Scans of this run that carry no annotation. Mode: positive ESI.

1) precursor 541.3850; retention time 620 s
541.389|1.00
539.418|0.05
539.366|0.27
539.322|0.07
538.424|0.04
538.360|0.08
538.190|0.06
525.396|0.09
502.300|0.06
401.164|0.04
331.258|0.05
322.132|0.06
288.176|0.04
234.118|0.06
234.089|0.06
217.124|0.05
212.105|0.04
192.111|0.04
175.157|0.05
148.074|0.04
139.037|0.05
116.076|0.05

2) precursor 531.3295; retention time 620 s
531.329|1.00
529.387|0.25
529.349|0.32
528.390|0.21
513.417|0.17
496.381|0.12
465.225|0.13
448.225|0.19
447.210|0.13
359.307|0.10
333.087|0.10
293.167|0.10
291.278|0.10
288.954|0.10
280.760|0.11
279.153|0.11
265.102|0.10
251.091|0.46
226.251|0.11
213.111|0.10
161.134|0.12
151.037|0.14

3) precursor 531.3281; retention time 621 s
531.332|1.00
529.432|0.14
529.386|0.14
529.333|0.27
528.940|0.06
528.402|0.06
515.385|0.06
497.399|0.07
465.233|0.08
461.221|0.06
451.529|0.07
400.264|0.07
379.261|0.07
369.306|0.06
298.232|0.06
289.177|0.06
278.234|0.06
253.093|0.07
251.089|0.75
205.157|0.06
187.146|0.06
131.088|0.06

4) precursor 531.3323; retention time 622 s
531.336|1.00
529.423|0.25
529.398|0.22
529.302|0.12
528.370|0.07
485.317|0.09
476.339|0.06
463.210|0.10
419.220|0.08
349.863|0.07
309.136|0.08
285.113|0.07
262.139|0.07
251.087|0.40
219.068|0.06
185.077|0.08
184.068|0.07
167.107|0.06
163.109|0.06
151.041|0.06
147.119|0.06
106.069|0.08

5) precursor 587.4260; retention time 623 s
585.488|0.14
585.413|1.00
585.339|0.20
584.396|0.18
545.347|0.14
455.351|0.16
441.377|0.20
395.342|0.11
376.236|0.11
348.284|0.13
332.203|0.14
331.264|0.12
317.327|0.14
301.247|0.12
289.178|0.11
279.233|0.14
243.173|0.13
207.140|0.15
207.090|0.17
181.050|0.12
137.100|0.11
131.082|0.13

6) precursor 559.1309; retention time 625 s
559.130|1.00
557.455|0.05
557.378|0.22
556.482|0.03
556.394|0.05
391.276|0.04
373.102|0.03
357.066|0.04
303.234|0.03
300.067|0.04
291.246|0.03
287.011|0.04
285.015|0.03
251.071|0.03
235.134|0.03
225.057|0.03
221.114|0.03
197.090|0.03
172.127|0.03
145.096|0.03
126.020|0.04
123.078|0.04

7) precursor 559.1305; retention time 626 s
559.131|1.00
557.454|0.10
557.379|0.25
557.278|0.03
557.169|0.03
556.445|0.06
556.332|0.03
543.400|0.03
541.387|0.05
539.441|0.03
387.324|0.03
373.099|0.09
285.031|0.03
279.223|0.04
262.191|0.03
217.167|0.03
208.069|0.04
206.096|0.03
193.144|0.04
163.153|0.03
151.126|0.03
123.090|0.03

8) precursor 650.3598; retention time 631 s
650.358|1.00
648.477|0.24
648.446|0.20
647.482|0.31
647.433|0.19
578.334|0.09
569.327|0.14
541.455|0.06
490.315|0.06
468.297|0.07
467.792|0.08
377.339|0.07
375.288|0.07
374.255|0.07
279.227|0.09
200.024|0.06
186.077|0.14
185.011|0.08
178.851|0.07
171.009|0.07
163.111|0.09
138.052|0.07

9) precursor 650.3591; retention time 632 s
650.359|1.00
648.490|0.17
648.435|0.08
648.352|0.05
647.479|0.16
647.439|0.26
647.369|0.06
647.022|0.06
631.449|0.06
560.494|0.09
559.469|0.10
467.783|0.08
404.090|0.05
366.143|0.05
319.264|0.05
309.279|0.06
307.257|0.05
284.078|0.05
213.123|0.11
186.073|0.09
177.012|0.05
126.054|0.08

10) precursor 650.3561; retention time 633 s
650.360|1.00
648.490|0.19
648.456|0.17
647.483|0.38
633.494|0.08
631.474|0.10
578.343|0.09
569.326|0.07
559.483|0.09
541.460|0.07
468.797|0.08
467.778|0.09
361.320|0.07
315.251|0.07
279.231|0.10
278.060|0.08
253.175|0.07
239.180|0.09
237.029|0.07
213.123|0.19
154.124|0.07
123.116|0.09

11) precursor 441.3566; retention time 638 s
441.357|1.00
439.357|0.12
439.321|0.13
439.146|0.04
403.336|0.04
398.057|0.04
373.183|0.03
369.259|0.04
362.175|0.05
284.249|0.04
279.232|0.04
217.087|0.07
190.169|0.04
176.989|0.03
173.128|0.04
166.092|0.04
153.055|0.06
147.116|0.05
133.064|0.04
127.022|0.04
118.084|0.04
115.088|0.06

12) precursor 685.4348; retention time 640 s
685.438|1.00
683.491|0.13
683.459|0.11
682.493|0.07
682.445|0.07
682.405|0.06
613.013|0.06
611.964|0.07
611.691|0.12
611.352|0.07
498.389|0.05
467.955|0.05
415.191|0.05
292.245|0.06
290.131|0.05
256.148|0.08
192.074|0.06
188.189|0.06
148.090|0.05
133.083|0.05
126.072|0.05
86.100|0.06

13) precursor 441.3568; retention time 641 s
441.359|1.00
439.366|0.06
439.314|0.12
436.307|0.06
426.391|0.06
424.395|0.09
398.202|0.14
387.252|0.07
375.241|0.05
358.228|0.06
355.199|0.09
339.184|0.16
307.245|0.08
296.205|0.09
291.100|0.06
275.158|0.08
203.086|0.07
175.146|0.13
145.099|0.10
126.960|0.07
99.080|0.11
83.050|0.08

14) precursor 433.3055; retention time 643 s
433.308|1.00
431.314|0.12
417.330|0.04
399.379|0.05
390.184|0.05
386.273|0.05
385.311|0.04
343.013|0.05
337.304|0.05
329.107|0.04
291.202|0.04
286.823|0.08
277.017|0.06
275.155|0.04
273.032|0.07
267.051|0.03
242.108|0.05
229.005|0.06
213.077|0.05
200.159|0.03
177.171|0.03
95.086|0.09

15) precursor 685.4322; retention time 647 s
685.434|1.00
683.526|0.17
683.457|0.07
683.415|0.07
682.519|0.09
612.021|0.06
611.684|0.09
571.476|0.06
571.119|0.05
463.787|0.05
407.242|0.06
326.278|0.06
317.208|0.05
284.206|0.05
256.146|0.07
255.127|0.06
209.093|0.06
199.113|0.07
191.180|0.07
144.081|0.07
140.071|0.05
86.098|0.12

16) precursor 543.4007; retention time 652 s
543.399|0.96
541.387|1.00
541.294|0.08
541.215|0.06
540.440|0.09
540.246|0.05
529.384|0.06
526.406|0.05
501.730|0.05
379.035|0.05
347.254|0.08
326.156|0.06
286.213|0.06
282.285|0.05
264.168|0.09
226.111|0.05
189.089|0.07
188.153|0.05
163.141|0.06
162.101|0.06
135.080|0.14
124.119|0.06

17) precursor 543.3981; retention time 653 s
543.400|1.00
541.385|0.98
540.524|0.05
540.413|0.05
540.347|0.08
529.343|0.05
489.345|0.04
433.343|0.04
377.355|0.04
358.239|0.04
309.256|0.04
307.268|0.08
302.227|0.05
262.159|0.06
234.125|0.05
233.186|0.05
222.125|0.04
214.169|0.04
147.118|0.04
121.102|0.04
105.066|0.06
95.086|0.06

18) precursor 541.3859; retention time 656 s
541.387|1.00
539.361|0.36
523.339|0.06
521.891|0.07
481.197|0.06
468.359|0.06
457.411|0.09
353.776|0.06
339.267|0.06
318.215|0.09
262.153|0.07
251.278|0.06
247.136|0.06
236.955|0.05
225.180|0.06
219.138|0.09
215.176|0.06
184.076|0.05
166.101|0.05
151.079|0.06
119.048|0.06
103.043|0.06

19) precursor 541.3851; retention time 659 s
541.386|1.00
539.409|0.15
539.336|0.34
492.909|0.07
483.343|0.07
414.353|0.07
343.255|0.07
302.209|0.07
299.196|0.06
288.163|0.08
262.158|0.13
238.127|0.09
234.121|0.17
219.211|0.06
219.100|0.06
206.102|0.06
191.100|0.12
186.075|0.06
175.993|0.07
170.995|0.07
142.935|0.08
86.100|0.09

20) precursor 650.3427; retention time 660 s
650.337|1.00
648.839|0.11
648.502|0.22
648.430|0.11
647.471|0.22
647.406|0.12
634.512|0.12
633.517|0.10
631.492|0.09
589.510|0.09
541.466|0.10
518.482|0.08
397.247|0.09
366.143|0.60
297.007|0.18
279.003|0.32
265.272|0.10
264.272|0.10
205.088|0.08
204.086|0.34
186.077|0.30
144.066|0.28

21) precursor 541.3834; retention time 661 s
541.389|1.00
539.360|0.17
538.388|0.05
538.353|0.06
533.937|0.03
524.341|0.03
439.338|0.04
407.327|0.04
302.225|0.04
299.069|0.03
279.239|0.04
275.170|0.05
268.968|0.04
237.068|0.03
234.121|0.06
219.208|0.04
213.025|0.04
209.192|0.04
191.119|0.04
183.119|0.04
150.101|0.04
149.028|0.04

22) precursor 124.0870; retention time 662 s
124.087|1.00
107.058|0.03

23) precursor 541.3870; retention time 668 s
541.385|1.00
539.428|0.10
539.380|0.20
539.344|0.16
538.387|0.05
538.308|0.05
523.475|0.04
521.362|0.06
373.306|0.04
347.172|0.04
335.292|0.04
300.265|0.04
243.868|0.04
234.085|0.08
219.138|0.05
217.084|0.04
214.097|0.06
191.103|0.09
178.098|0.04
161.061|0.04
148.005|0.04
126.135|0.05

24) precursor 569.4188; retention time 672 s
569.418|1.00
567.399|0.44
566.387|0.06
515.336|0.08
456.858|0.05
446.417|0.05
445.129|0.05
385.320|0.04
378.273|0.05
336.885|0.04
315.194|0.04
301.285|0.05
291.158|0.07
290.188|0.05
279.232|0.05
277.209|0.04
193.111|0.04
191.101|0.04
189.120|0.04
164.146|0.04
163.082|0.04
109.102|0.05

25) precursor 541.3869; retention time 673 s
541.385|1.00
539.401|0.12
539.318|0.05
538.638|0.02
538.398|0.07
533.465|0.02
528.509|0.02
525.403|0.03
521.384|0.02
516.830|0.02
485.278|0.02
415.275|0.03
300.297|0.02
292.195|0.02
261.150|0.02
234.087|0.02
219.146|0.02
219.110|0.02
203.140|0.02
201.089|0.02
169.124|0.02
166.099|0.02

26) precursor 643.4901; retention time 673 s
643.489|0.86
641.477|1.00
641.382|0.06
640.536|0.02
640.455|0.11
627.464|0.02
625.496|0.03
624.470|0.04
623.456|0.05
542.253|0.02
541.385|0.02
364.273|0.02
362.251|0.04
360.238|0.03
335.222|0.02
319.221|0.03
308.272|0.03
303.230|0.04
301.213|0.04
263.251|0.02
185.151|0.02
131.087|0.03

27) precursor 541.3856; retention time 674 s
541.389|1.00
539.401|0.12
539.343|0.07
538.397|0.07
534.337|0.01
527.401|0.01
525.414|0.02
523.432|0.02
491.265|0.01
483.348|0.02
440.358|0.01
430.218|0.01
369.361|0.01
359.161|0.02
330.200|0.02
306.222|0.02
277.197|0.02
264.168|0.02
218.913|0.01
168.068|0.02
133.109|0.02
109.103|0.02

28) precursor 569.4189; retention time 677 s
569.420|1.00
567.402|0.42
567.351|0.09
555.437|0.09
551.407|0.07
548.445|0.07
411.262|0.06
375.243|0.06
319.218|0.06
312.325|0.07
282.281|0.06
279.229|0.08
264.265|0.05
262.265|0.06
262.152|0.07
247.214|0.06
237.176|0.05
227.890|0.06
169.102|0.06
129.056|0.05
119.087|0.05
95.012|0.05

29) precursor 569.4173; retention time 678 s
569.416|1.00
567.617|0.06
567.404|0.41
567.332|0.07
566.619|0.07
555.449|0.06
553.413|0.10
552.413|0.06
551.417|0.06
531.458|0.06
458.309|0.07
318.229|0.06
302.226|0.06
290.182|0.09
273.184|0.09
264.270|0.09
258.162|0.05
219.137|0.06
191.101|0.06
155.085|0.05
145.095|0.11
133.091|0.05

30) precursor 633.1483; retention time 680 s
633.151|1.00
631.495|0.10
631.451|0.11
631.386|0.05
630.473|0.06
611.509|0.02
543.470|0.02
541.464|0.02
447.120|0.02
373.100|0.05
371.104|0.02
355.073|0.02
350.276|0.02
337.173|0.02
335.152|0.02
319.269|0.02
299.061|0.02
225.055|0.02
223.065|0.03
219.212|0.02
189.004|0.02
179.105|0.03

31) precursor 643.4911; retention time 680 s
643.486|1.00
641.475|0.90
641.262|0.05
640.539|0.03
640.493|0.09
640.455|0.16
626.478|0.04
625.477|0.05
623.453|0.07
520.297|0.03
391.320|0.04
364.261|0.05
362.253|0.05
340.134|0.03
319.222|0.05
291.201|0.05
263.157|0.03
235.167|0.05
205.192|0.04
187.057|0.04
183.034|0.03
135.122|0.03

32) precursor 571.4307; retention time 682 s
571.430|0.91
569.813|0.08
569.419|1.00
568.441|0.07
557.463|0.12
557.423|0.09
556.473|0.07
462.378|0.11
461.362|0.12
443.353|0.11
389.329|0.06
371.330|0.09
338.204|0.06
293.246|0.08
265.229|0.06
263.160|0.08
236.989|0.10
233.160|0.10
204.086|0.12
186.078|0.07
175.146|0.12
118.152|0.07

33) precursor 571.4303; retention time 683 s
571.435|1.00
569.574|0.07
569.418|0.83
569.238|0.07
557.454|0.14
539.444|0.06
533.465|0.07
515.334|0.07
470.258|0.07
462.373|0.07
461.363|0.27
443.352|0.09
389.334|0.16
291.227|0.07
279.228|0.09
256.218|0.06
204.088|0.07
194.128|0.06
186.074|0.06
144.063|0.07
143.108|0.08
137.132|0.06

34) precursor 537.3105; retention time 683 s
537.308|1.00
535.372|0.21
534.443|0.07
534.390|0.08
517.473|0.08
502.281|0.07
485.297|0.09
475.785|0.06
282.281|0.11
264.269|0.14
258.160|0.08
234.089|0.09
223.172|0.06
219.114|0.07
193.199|0.07
186.073|0.12
173.094|0.10
153.098|0.07
144.070|0.06
141.061|0.11
135.082|0.09
135.048|0.08

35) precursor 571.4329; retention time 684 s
571.428|1.00
569.415|1.00
569.352|0.09
569.319|0.08
568.401|0.08
557.454|0.18
555.451|0.05
553.432|0.10
551.413|0.09
461.364|0.09
441.369|0.06
403.356|0.06
389.335|0.05
380.242|0.05
369.251|0.05
265.270|0.09
247.141|0.05
204.090|0.07
203.094|0.05
189.127|0.05
137.135|0.06
125.099|0.08

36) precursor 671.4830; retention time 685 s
671.487|1.00
669.495|0.19
669.432|0.07
668.496|0.13
667.251|0.06
633.473|0.06
584.397|0.04
561.467|0.07
396.189|0.07
381.033|0.05
379.349|0.04
373.308|0.05
328.250|0.04
302.221|0.05
287.191|0.05
216.039|0.05
204.084|0.06
184.073|0.05
181.059|0.06
156.984|0.06
132.089|0.04
108.087|0.07

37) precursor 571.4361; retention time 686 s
571.430|0.73
569.499|0.05
569.419|1.00
569.332|0.06
568.556|0.05
568.445|0.06
568.401|0.14
557.447|0.10
553.448|0.06
553.419|0.05
552.405|0.05
538.455|0.06
461.362|0.12
445.317|0.05
443.368|0.06
431.248|0.04
389.347|0.06
389.306|0.05
279.231|0.05
277.221|0.05
275.201|0.05
133.098|0.06

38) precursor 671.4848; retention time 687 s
671.484|1.00
669.485|0.25
669.409|0.11
668.504|0.08
658.213|0.11
633.386|0.06
589.450|0.07
546.677|0.07
501.306|0.08
331.236|0.07
311.128|0.06
307.719|0.07
305.256|0.11
300.315|0.06
290.187|0.11
280.996|0.08
279.161|0.07
279.009|0.06
202.069|0.06
197.072|0.06
184.076|0.16
179.109|0.06

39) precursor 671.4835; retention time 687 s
671.484|1.00
669.490|0.20
668.502|0.07
668.482|0.07
668.416|0.07
657.495|0.05
651.491|0.05
644.839|0.07
607.451|0.08
544.292|0.06
541.447|0.05
516.490|0.06
510.455|0.06
408.248|0.05
399.064|0.05
372.271|0.05
335.215|0.06
292.190|0.07
241.192|0.05
213.039|0.05
186.080|0.07
126.025|0.06

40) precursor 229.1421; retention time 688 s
229.142|1.00
215.109|0.05
208.154|0.11
189.118|0.06
186.936|0.10
149.069|0.12
119.980|0.11

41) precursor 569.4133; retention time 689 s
569.416|1.00
567.404|0.31
554.430|0.11
551.396|0.10
550.433|0.05
548.494|0.05
530.528|0.05
526.463|0.06
510.350|0.05
347.251|0.05
346.247|0.05
336.303|0.05
328.237|0.05
300.295|0.08
242.209|0.05
233.148|0.06
189.124|0.05
175.105|0.05
163.068|0.06
119.010|0.05
117.090|0.06
99.045|0.05

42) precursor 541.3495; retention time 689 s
541.351|1.00
539.398|0.02
539.333|0.02
538.388|0.02
499.435|0.01
487.155|0.01
485.307|0.02
454.262|0.01
377.914|0.01
344.260|0.01
330.254|0.01
329.242|0.01
253.157|0.01
236.923|0.01
235.097|0.03
234.086|0.20
233.078|0.04
175.074|0.03
138.038|0.01
126.054|0.01
121.100|0.01
83.082|0.01

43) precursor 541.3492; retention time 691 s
541.349|1.00
539.406|0.05
539.332|0.01
538.402|0.03
538.360|0.01
538.297|0.01
494.197|0.01
487.311|0.01
486.288|0.01
484.252|0.01
481.327|0.01
329.241|0.02
300.293|0.01
273.108|0.01
264.266|0.03
235.090|0.05
234.086|0.21
233.077|0.02
189.152|0.01
178.166|0.01
175.073|0.05
107.088|0.01

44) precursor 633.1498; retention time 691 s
633.153|1.00
631.481|0.18
631.385|0.11
631.346|0.05
630.474|0.06
630.428|0.10
629.480|0.06
617.520|0.06
473.369|0.05
404.365|0.05
398.173|0.06
389.349|0.06
328.238|0.06
277.211|0.08
243.105|0.05
205.030|0.07
200.131|0.05
185.137|0.05
185.014|0.08
181.133|0.06
148.004|0.07
117.070|0.05

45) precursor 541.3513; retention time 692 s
541.349|1.00
539.408|0.02
539.283|0.01
538.429|0.01
538.338|0.01
525.465|0.01
521.371|0.01
502.269|0.01
434.071|0.01
427.779|0.01
342.295|0.01
330.064|0.01
284.950|0.01
282.281|0.01
235.092|0.03
234.088|0.18
228.855|0.01
206.090|0.01
201.113|0.01
175.073|0.01
115.078|0.01
81.070|0.01

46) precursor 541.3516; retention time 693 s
541.349|1.00
539.409|0.04
539.344|0.01
538.408|0.03
523.457|0.01
521.534|0.01
503.481|0.01
485.274|0.01
410.236|0.01
378.240|0.01
358.288|0.01
339.191|0.01
336.695|0.01
329.259|0.01
262.155|0.01
259.139|0.01
235.095|0.07
234.086|0.24
233.081|0.05
175.075|0.02
144.064|0.01
95.092|0.01

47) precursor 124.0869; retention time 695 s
124.087|1.00
82.062|0.03

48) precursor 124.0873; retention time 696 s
124.087|1.00
124.039|0.18
123.967|0.03
123.092|0.17

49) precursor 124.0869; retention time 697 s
124.087|1.00
82.066|0.03

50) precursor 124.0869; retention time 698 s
124.087|1.00
107.059|0.05

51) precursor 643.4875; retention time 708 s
643.489|1.00
641.547|0.05
641.472|0.44
641.402|0.03
640.462|0.08
640.419|0.04
627.485|0.03
626.463|0.02
365.200|0.03
363.245|0.03
359.304|0.03
345.245|0.02
337.254|0.02
333.196|0.02
331.255|0.02
318.210|0.02
308.205|0.02
289.143|0.02
263.161|0.02
203.181|0.03
132.084|0.02
95.083|0.02

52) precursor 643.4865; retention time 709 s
643.488|1.00
641.477|0.66
641.386|0.05
641.315|0.03
640.475|0.07
627.503|0.04
625.481|0.04
624.461|0.03
562.703|0.03
541.465|0.03
541.386|0.03
349.289|0.04
343.253|0.03
320.866|0.03
319.220|0.03
305.258|0.04
275.189|0.03
235.132|0.04
223.132|0.04
207.139|0.03
177.172|0.03
153.089|0.03

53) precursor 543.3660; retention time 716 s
543.365|1.00
541.471|0.03
541.389|0.11
540.524|0.05
540.409|0.11
485.366|0.02
472.356|0.02
468.386|0.02
401.192|0.02
389.347|0.03
300.288|0.03
258.159|0.02
235.092|0.02
234.086|0.08
188.077|0.02
179.163|0.02
175.074|0.03
151.152|0.03
129.071|0.02
123.116|0.02
109.064|0.02
81.068|0.02

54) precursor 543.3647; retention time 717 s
543.368|1.00
541.466|0.08
541.397|0.23
540.524|0.04
540.398|0.09
523.373|0.03
419.064|0.03
417.343|0.03
387.733|0.03
358.270|0.03
299.114|0.03
282.287|0.04
236.102|0.03
235.249|0.03
234.085|0.05
231.204|0.03
209.130|0.03
180.115|0.03
175.149|0.03
149.135|0.03
133.102|0.03
109.101|0.03

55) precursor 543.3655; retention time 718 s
543.365|1.00
541.460|0.07
541.419|0.13
541.389|0.12
540.541|0.09
540.410|0.21
529.474|0.04
527.431|0.05
526.488|0.04
525.462|0.04
524.491|0.04
523.446|0.06
518.053|0.04
454.835|0.04
392.667|0.04
282.284|0.05
269.237|0.05
236.092|0.05
235.099|0.06
177.168|0.03
173.137|0.04
164.921|0.04

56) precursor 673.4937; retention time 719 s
673.491|1.00
671.506|0.50
671.433|0.08
670.531|0.11
670.486|0.10
669.508|0.07
626.460|0.04
609.419|0.06
594.656|0.04
543.239|0.04
460.298|0.05
453.378|0.04
398.300|0.04
372.138|0.04
364.270|0.06
342.206|0.04
331.260|0.11
330.259|0.13
250.150|0.06
219.218|0.05
195.052|0.04
134.107|0.05

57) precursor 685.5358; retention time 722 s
685.540|1.00
683.513|0.34
683.364|0.04
682.496|0.07
682.434|0.04
667.487|0.04
623.397|0.04
603.382|0.03
494.352|0.03
427.327|0.04
406.302|0.03
377.287|0.03
332.260|0.04
331.263|0.05
319.194|0.04
305.234|0.03
211.144|0.05
197.039|0.03
193.198|0.03
184.073|0.09
135.119|0.03
82.076|0.04

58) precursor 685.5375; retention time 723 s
685.536|1.00
683.516|0.32
683.417|0.05
682.527|0.03
669.526|0.06
665.387|0.03
655.479|0.03
648.753|0.03
629.427|0.03
577.427|0.03
560.806|0.03
498.326|0.03
350.126|0.03
338.145|0.04
335.191|0.03
334.178|0.03
331.259|0.08
288.940|0.03
250.182|0.03
200.122|0.03
175.134|0.04
77.061|0.03

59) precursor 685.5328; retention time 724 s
685.536|1.00
683.524|0.29
683.382|0.04
682.528|0.05
682.493|0.05
659.935|0.03
591.492|0.03
331.251|0.07
303.157|0.03
288.251|0.03
279.090|0.03
275.163|0.03
251.161|0.03
249.179|0.03
233.178|0.05
186.083|0.03
185.082|0.03
181.126|0.03
171.110|0.03
137.110|0.03
129.076|0.03
111.078|0.03

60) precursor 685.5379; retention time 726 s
685.539|1.00
683.512|0.29
682.506|0.06
682.464|0.05
682.406|0.06
466.948|0.03
444.252|0.04
387.283|0.04
360.257|0.03
350.909|0.03
343.019|0.03
306.257|0.04
303.155|0.04
261.218|0.04
247.161|0.03
205.162|0.03
194.124|0.03
189.174|0.04
184.071|0.04
175.149|0.04
110.104|0.03
99.083|0.05

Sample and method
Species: Mus musculus
MS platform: maXis
Preparation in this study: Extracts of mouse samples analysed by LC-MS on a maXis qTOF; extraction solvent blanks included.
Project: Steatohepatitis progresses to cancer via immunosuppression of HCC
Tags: HCC, NAFLD, NASH
